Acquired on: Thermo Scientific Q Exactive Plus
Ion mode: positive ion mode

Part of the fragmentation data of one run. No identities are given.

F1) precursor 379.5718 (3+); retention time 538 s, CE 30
80.055:17|87.044:13|89.060:100|102.068:22|124.081:12|133.086:68|146.094:5|155.099:12|164.105:6|177.112:35|181.050:8|199.126:14|221.139:10|236.038:5|257.128:5|303.134:9

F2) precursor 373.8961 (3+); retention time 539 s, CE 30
80.055:28|87.044:14|89.060:100|97.424:5|102.068:26|124.081:16|133.086:70|146.094:6|155.099:12|164.104:6|177.112:35|199.125:6|221.139:7|283.175:4

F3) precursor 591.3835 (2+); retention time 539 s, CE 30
87.044:24|89.060:100|131.070:6|133.086:66|175.097:4|177.112:23|221.138:9|582.870:14|583.371:5|591.390:15|1119.662:4|1136.702:16|1137.703:6

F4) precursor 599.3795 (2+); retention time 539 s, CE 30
87.044:21|89.060:100|102.067:10|124.081:5|131.070:4|133.086:69|177.112:26|199.125:6|207.639:5|221.139:13|229.652:9|243.151:5|251.665:9|273.677:7|560.339:5|568.855:12|569.358:5|582.354:5|590.865:15|591.368:8|599.382:9

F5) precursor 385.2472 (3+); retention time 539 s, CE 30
80.055:23|87.044:24|89.060:100|90.063:5|97.425:18|102.067:17|124.081:15|130.087:5|131.071:6|133.086:83|134.089:5|146.094:8|155.099:11|175.097:4|177.112:28|199.126:11|221.139:10

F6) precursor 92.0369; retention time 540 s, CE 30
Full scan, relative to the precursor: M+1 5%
52.019:76|56.501:40|89.002:100

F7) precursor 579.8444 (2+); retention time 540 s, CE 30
87.044:20|89.060:100|90.063:7|97.423:16|99.560:8|117.091:7|133.086:63|134.089:10|149.024:5|166.089:6|177.112:24|193.050:11|232.129:8|237.075:19|254.142:8|283.175:5|298.170:6|570.859:8|571.339:13|579.848:12|745.423:10|789.443:8|833.471:7|877.497:11|921.513:15|922.516:5|965.559:8|1009.576:8

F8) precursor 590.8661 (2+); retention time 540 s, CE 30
87.044:22|89.060:100|101.060:5|102.068:8|103.039:5|117.091:5|124.081:4|131.070:6|133.086:66|155.099:5|177.112:29|199.125:9|221.139:17|229.652:6|243.152:7|265.165:4|582.870:5

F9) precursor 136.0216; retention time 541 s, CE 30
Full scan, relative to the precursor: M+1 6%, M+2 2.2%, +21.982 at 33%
51.132:30|53.600:30|65.766:37|73.737:35|97.424:52|126.560:36|136.022:100

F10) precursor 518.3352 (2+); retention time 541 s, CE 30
73.029:21|80.055:13|87.044:18|89.060:100|97.426:4|102.068:11|124.081:7|133.086:65|146.094:5|149.023:11|155.099:6|177.112:27|193.050:76|199.125:7|207.638:5|221.139:21|229.652:15|237.076:91|243.151:12|251.665:7|265.164:5|273.678:5|281.102:5|463.292:4|480.801:4|509.822:10|510.322:5

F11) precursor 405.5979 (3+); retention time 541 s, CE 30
87.044:17|89.060:100|102.067:15|117.055:7|124.080:8|131.071:4|133.086:85|134.089:4|155.099:19|164.104:4|177.112:48|199.125:22|199.627:6|221.139:32|225.149:4|229.651:7|243.151:13|251.665:5|265.164:8|283.175:6|388.570:8|394.246:8|394.581:4|502.813:4|503.308:6|547.330:6|591.356:5

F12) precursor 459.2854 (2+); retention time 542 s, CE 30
67.804:6|67.808:6|73.029:100|80.055:10|87.044:16|89.060:91|97.422:4|102.068:9|117.055:6|124.081:8|131.070:4|133.086:52|146.094:4|177.112:21|199.125:5|221.139:16|229.651:5|243.152:7|251.665:4|428.261:14|428.765:7|436.774:13|437.275:7|450.773:4

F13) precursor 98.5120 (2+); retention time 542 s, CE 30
51.565:6|53.039:11|53.235:7|55.055:18|57.936:13|68.035:26|68.039:19|70.066:14|71.050:13|72.938:17|75.738:7|79.055:35|81.070:100|87.004:21|96.009:9|97.009:7|98.512:10|113.964:24|131.974:22|159.275:7|175.460:7

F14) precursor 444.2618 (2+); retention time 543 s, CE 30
67.887:11|67.891:9|73.029:100|73.065:4|80.055:4|87.044:36|89.060:64|90.063:4|97.425:11|103.039:36|103.075:9|117.055:11|131.070:5|133.086:37|147.065:4|177.112:12|191.092:6|221.138:7|243.649:5|359.027:7|404.233:6|412.747:5|413.240:11|421.754:7|426.743:18|427.245:5

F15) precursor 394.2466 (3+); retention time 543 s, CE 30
87.044:16|89.060:100|90.063:4|102.068:19|124.080:13|133.086:81|134.089:4|146.094:8|155.099:12|164.104:5|177.112:46|199.125:14|221.138:19|243.152:5|283.175:5

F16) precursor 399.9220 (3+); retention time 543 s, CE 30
87.044:15|89.060:100|102.068:17|124.081:10|133.086:78|146.094:6|155.099:11|164.105:4|177.112:35|199.125:16|221.139:23|243.151:4|283.175:5|547.331:4

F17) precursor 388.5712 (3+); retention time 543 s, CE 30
87.044:16|89.060:100|97.422:4|102.068:24|124.081:14|133.086:72|134.089:4|146.094:9|155.099:15|164.104:7|177.112:38|199.125:8|221.139:8|283.175:5

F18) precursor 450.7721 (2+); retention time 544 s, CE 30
73.029:99|73.065:5|80.055:14|87.044:16|89.060:100|102.067:12|117.055:6|124.080:7|133.086:54|146.094:5|177.112:24|199.125:8|221.139:18|228.147:6|243.151:9|428.263:10

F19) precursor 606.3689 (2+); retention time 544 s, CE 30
87.044:53|89.060:100|97.424:6|102.068:5|103.039:65|117.091:6|131.070:10|133.086:67|147.065:14|175.096:6|177.112:25|191.092:8|199.126:5|207.639:4|221.138:10|229.652:12|235.118:4|243.151:8|251.665:8|273.678:7|359.160:18|575.842:5|580.338:5|588.850:21|589.358:12|597.858:8|598.359:5|606.371:26

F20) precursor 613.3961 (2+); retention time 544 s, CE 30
86.060:6|87.044:28|89.060:100|102.068:4|103.039:6|117.091:6|131.070:7|133.086:73|175.096:5|177.112:26|221.139:11|243.151:6|582.352:5|586.360:6|604.883:16|605.384:7|613.397:21|1180.729:14|1181.718:6

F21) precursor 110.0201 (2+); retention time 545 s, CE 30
55.080:94|68.490:91|90.633:100|95.972:94

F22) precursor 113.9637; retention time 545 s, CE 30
53.911:18|56.013:19|58.762:21|68.186:100|78.847:17|97.425:64

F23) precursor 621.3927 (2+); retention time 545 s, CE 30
87.044:23|89.060:100|97.427:6|102.068:7|117.091:5|124.081:6|131.070:4|133.086:77|177.112:27|199.126:5|207.639:4|221.139:13|229.652:9|243.152:7|251.664:10|273.678:6|582.352:4|590.868:12|591.369:7|604.365:4|612.881:14|613.383:7|621.397:10

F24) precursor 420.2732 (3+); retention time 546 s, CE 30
87.044:15|89.060:100|102.068:16|117.055:4|124.081:12|131.070:5|133.086:80|146.094:5|155.099:11|164.105:5|177.112:51|199.125:28|207.639:4|221.138:25|243.152:14|265.164:4|408.921:9|409.257:8|503.303:4|547.333:5

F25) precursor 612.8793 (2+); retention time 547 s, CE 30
87.044:23|89.060:100|97.424:4|102.067:6|103.039:6|124.080:5|131.070:5|133.086:76|177.112:32|199.125:11|207.639:6|221.139:19|229.652:7|243.152:8|251.665:5|265.165:4|283.175:4

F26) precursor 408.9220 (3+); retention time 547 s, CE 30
87.044:22|89.060:100|102.068:21|111.073:5|124.081:13|131.070:5|133.086:83|134.089:4|146.094:9|155.099:12|164.105:7|167.070:5|177.112:47|199.125:15|221.139:25|243.151:6|283.174:4|352.224:9

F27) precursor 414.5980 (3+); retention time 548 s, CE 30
87.044:24|89.060:100|90.063:5|102.068:20|124.081:14|131.070:4|133.086:81|134.089:4|146.094:6|155.099:12|177.112:49|199.125:20|221.139:28|221.640:4|243.152:8|265.165:5

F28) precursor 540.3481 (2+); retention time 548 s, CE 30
80.055:16|87.044:27|89.060:100|102.068:16|117.091:5|124.081:12|131.070:4|133.086:63|146.094:6|155.099:6|177.112:33|199.126:8|207.638:11|221.139:23|229.653:17|243.152:14|251.666:10|265.165:6|273.678:8|531.835:12|532.336:8|540.347:4|772.380:4

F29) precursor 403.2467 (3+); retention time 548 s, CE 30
87.044:15|89.060:100|90.063:4|97.422:5|102.068:29|111.073:4|124.081:12|133.086:75|146.093:8|155.099:17|164.105:5|177.112:40|199.125:9|221.139:11|283.175:4

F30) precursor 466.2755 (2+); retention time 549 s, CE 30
73.029:100|73.065:4|80.055:5|87.044:39|89.060:67|103.039:40|103.076:11|109.057:9|117.055:7|117.091:4|129.055:6|131.070:10|133.086:36|147.065:7|177.112:10|205.107:6|221.139:6|243.649:7|265.662:6|426.246:4|434.759:5|448.757:24|449.261:7
